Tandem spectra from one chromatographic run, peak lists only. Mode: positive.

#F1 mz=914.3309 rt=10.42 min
601.519;4.4, 603.536;2.6, 608.861;6.1, 609.866;44.3, 610.873;49.8, 611.878;41.0, 612.885;26.4, 613.891;13.2, 900.805;10.7, 914.326;100.0

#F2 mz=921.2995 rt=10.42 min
609.869;10.2, 610.875;11.5, 611.880;9.5, 612.886;6.3, 613.892;5.4, 614.896;10.2, 615.898;16.4, 616.901;15.0, 914.331;8.4, 921.302;100.0

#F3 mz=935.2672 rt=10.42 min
614.895;7.4, 615.898;11.6, 616.902;10.9, 921.298;100.0, 935.254;8.5

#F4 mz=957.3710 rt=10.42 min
59.063;8.9, 614.897;2.7, 615.900;4.9, 616.900;4.0, 921.300;65.4, 935.254;15.1, 957.368;100.0

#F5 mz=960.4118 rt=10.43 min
59.063;11.6, 921.299;39.8, 935.252;10.0, 957.370;100.0, 957.790;3.1

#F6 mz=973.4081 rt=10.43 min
921.291;13.0, 957.365;33.0, 960.387;100.0, 973.397;5.9

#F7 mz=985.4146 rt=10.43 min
88.112;6.6, 921.300;10.7, 923.317;5.8, 957.366;23.1, 960.381;100.0, 973.400;6.4, 983.268;19.4, 983.389;9.2, 983.805;3.5, 985.408;48.3

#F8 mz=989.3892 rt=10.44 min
88.112;11.7, 921.299;8.6, 923.312;7.4, 957.366;27.7, 960.382;100.0, 983.268;16.2, 983.392;14.3, 983.804;5.3, 985.401;69.7, 985.814;3.6

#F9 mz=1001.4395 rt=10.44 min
656.568;5.8, 919.281;9.8, 921.301;6.0, 957.369;14.9, 960.382;51.0, 983.263;8.6, 983.391;10.5, 985.410;35.6, 989.416;100.0, 1001.434;26.8

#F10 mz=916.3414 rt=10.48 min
610.873;5.1, 611.880;42.7, 612.886;38.8, 613.892;16.7, 614.896;2.1, 916.339;100.0

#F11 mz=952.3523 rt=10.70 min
293.225;4.5, 311.236;8.7, 341.304;3.8, 607.566;100.0, 623.500;3.6, 651.534;41.2, 933.786;54.4, 935.810;13.5, 948.393;19.3, 948.734;5.0

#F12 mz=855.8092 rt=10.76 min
184.073;9.4, 369.351;8.2, 552.504;8.0, 553.509;12.5, 554.511;9.6, 580.537;10.9, 581.540;23.5, 582.537;19.7, 734.566;57.6, 855.809;100.0

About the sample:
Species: Mus musculus
Sample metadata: time: 1 year old; method: QTOF positive mode; material: retinal tissue; genotype: ABCA1/ABCG1 double knockout, macrophage specific (LysM Cre); sex: female
Dataset: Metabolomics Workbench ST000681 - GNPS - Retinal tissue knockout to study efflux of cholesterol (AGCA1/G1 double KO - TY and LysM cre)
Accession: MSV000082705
